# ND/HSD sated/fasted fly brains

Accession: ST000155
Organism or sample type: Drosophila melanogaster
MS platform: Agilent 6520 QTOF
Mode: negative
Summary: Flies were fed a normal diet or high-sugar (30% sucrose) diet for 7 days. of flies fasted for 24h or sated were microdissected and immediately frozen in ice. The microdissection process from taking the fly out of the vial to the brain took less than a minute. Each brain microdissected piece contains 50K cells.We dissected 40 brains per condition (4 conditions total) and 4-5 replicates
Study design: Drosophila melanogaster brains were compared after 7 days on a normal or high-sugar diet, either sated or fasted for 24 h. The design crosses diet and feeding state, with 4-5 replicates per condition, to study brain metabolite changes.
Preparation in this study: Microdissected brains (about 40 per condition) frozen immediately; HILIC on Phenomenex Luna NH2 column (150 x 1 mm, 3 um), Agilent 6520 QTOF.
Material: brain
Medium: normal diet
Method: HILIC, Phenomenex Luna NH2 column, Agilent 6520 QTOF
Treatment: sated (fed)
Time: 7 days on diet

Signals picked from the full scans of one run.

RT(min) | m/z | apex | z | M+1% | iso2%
19.89 | 260.909 | 8.8e2 | - | - | -
19.89 | 274.901 | 8.6e2 | - | - | -
19.90 | 452.809 | 1.1e3 | - | - | -
19.90 | 258.906 | 9.0e2 | - | - | -
19.94 | 158.928 | 1.1e3 | - | - | -
19.94 | 470.822 | 9.4e2 | - | - | -
19.94 | 306.073 | 7.2e2 | - | - | -
19.95 | 340.877 | 1.0e3 | - | - | -
19.95 | 337.894 | 7.7e2 | - | - | -
19.97 | 256.899 | 1.8e3 | - | - | -
19.97 | 238.902 | 8.0e2 | - | - | -
19.99 | 280.909 | 1.1e3 | - | - | -
19.99 | 556.795 | 9.9e2 | - | - | -
20.00 | 316.880 | 1.4e3 | - | - | -
20.00 | 298.873 | 1.1e3 | - | - | -
20.00 | 691.974 | 7.8e2 | - | - | -
20.02 | 514.783 | 2.0e3 | - | - | -
20.02 | 496.794 | 9.9e2 | - | - | -
20.02 | 472.819 | 8.0e2 | - | - | -
20.02 | 393.863 | 7.9e2 | - | - | -
20.04 | 260.912 | 8.9e2 | - | - | -
20.05 | 475.834 | 7.1e2 | - | - | -
20.07 | 332.888 | 1.2e3 | - | - | -
20.07 | 652.727 | 7.3e2 | - | - | -
20.09 | 494.782 | 1.5e3 | - | - | -
20.09 | 574.764 | 1.1e3 | 1 | 42 | -
20.09 | 171.136 | 7.1e2 | - | - | -
20.10 | 175.947 | 2.4e3 | - | - | -
20.10 | 512.790 | 2.1e3 | 1 | 30 | -
20.10 | 478.823 | 1.6e3 | - | - | -
20.10 | 295.881 | 1.1e3 | - | - | -
20.10 | 592.760 | 7.3e2 | - | - | -
20.12 | 572.762 | 1.8e3 | - | - | -
20.12 | 316.876 | 1.5e3 | - | - | -
20.12 | 255.235 | 9.5e2 | - | - | -
20.12 | 538.788 | 7.6e2 | - | - | -
20.14 | 253.923 | 1.5e3 | - | - | -
20.14 | 134.926 | 7.1e2 | - | - | -
20.15 | 452.823 | 1.8e3 | - | - | -
20.15 | 214.936 | 1.6e3 | - | - | -
20.15 | 554.809 | 1.6e3 | - | - | -
20.15 | 255.232 | 1.5e3 | - | - | -
20.15 | 340.881 | 1.2e3 | - | - | -
20.15 | 339.888 | 1.1e3 | - | - | -
20.15 | 496.803 | 9.9e2 | - | - | -
20.15 | 590.768 | 8.0e2 | - | - | -
20.15 | 433.827 | 7.0e2 | - | - | -
20.17 | 315.881 | 1.4e3 | - | - | -
20.17 | 580.801 | 7.2e2 | - | - | -
20.19 | 276.889 | 1.7e3 | - | - | -
20.19 | 396.858 | 1.5e3 | - | - | -
20.19 | 510.799 | 9.2e2 | - | - | -
20.19 | 564.832 | 8.6e2 | - | - | -
20.19 | 306.076 | 7.2e2 | - | - | -
20.20 | 416.862 | 2.4e3 | 1 | 33 | 54
20.20 | 468.844 | 2.0e3 | 1 | 30 | -
20.20 | 278.920 | 1.5e3 | - | - | -
20.20 | 400.849 | 1.0e3 | - | - | -
20.20 | 536.798 | 9.5e2 | 1 | 48 | 66
20.20 | 370.862 | 9.1e2 | - | - | -
20.20 | 410.869 | 8.6e2 | - | - | -
20.20 | 474.831 | 7.9e2 | - | - | -
20.20 | 658.782 | 7.1e2 | - | - | -
20.22 | 337.893 | 2.2e3 | - | - | -
20.22 | 354.854 | 1.9e3 | - | - | -
20.22 | 486.856 | 1.7e3 | 1 | 36 | -
20.22 | 475.834 | 9.8e2 | - | - | -
20.22 | 520.831 | 9.1e2 | - | - | -
20.22 | 546.824 | 8.7e2 | - | - | -
20.22 | 259.918 | 7.4e2 | - | - | -
20.22 | 528.814 | 7.3e2 | - | - | -
20.24 | 397.859 | 1.0e3 | - | - | -
20.25 | 118.952 | 8.3e2 | - | - | -
20.30 | 284.980 | 1.4e3 | - | - | -
20.32 | 187.001 | 2.4e3 | - | - | -
20.32 | 202.975 | 1.5e3 | - | - | -
20.32 | 112.937 | 8.5e2 | - | - | -
20.32 | 143.108 | 8.5e2 | - | - | -
20.34 | 354.043 | 8.0e2 | - | - | -
20.35 | 141.018 | 7.1e2 | - | - | -
20.37 | 604.068 | 9.7e2 | - | - | -
20.40 | 306.076 | 2.1e3 | - | - | -
20.40 | 671.079 | 7.3e2 | - | - | -
20.42 | 116.929 | 1.7e3 | - | - | -
20.42 | 272.090 | 9.3e2 | - | - | -
20.42 | 351.859 | 8.0e2 | - | - | -
20.42 | 171.138 | 7.0e2 | - | - | -
20.44 | 195.906 | 1.3e3 | - | - | -
20.44 | 176.896 | 1.3e3 | - | - | -
20.45 | 157.124 | 1.4e3 | - | - | -
20.45 | 428.838 | 1.2e3 | - | - | -
20.45 | 150.938 | 8.9e2 | - | - | -
20.45 | 181.013 | 8.3e2 | - | - | -
20.45 | 967.992 | 7.2e2 | - | - | -
20.47 | 274.886 | 2.1e3 | - | - | -
20.50 | 233.927 | 1.3e3 | - | - | -
20.50 | 212.912 | 9.2e2 | - | - | -
20.52 | 134.975 | 7.9e2 | - | - | -
20.54 | 314.894 | 9.9e2 | - | - | -
20.54 | 313.894 | 7.8e2 | - | - | -
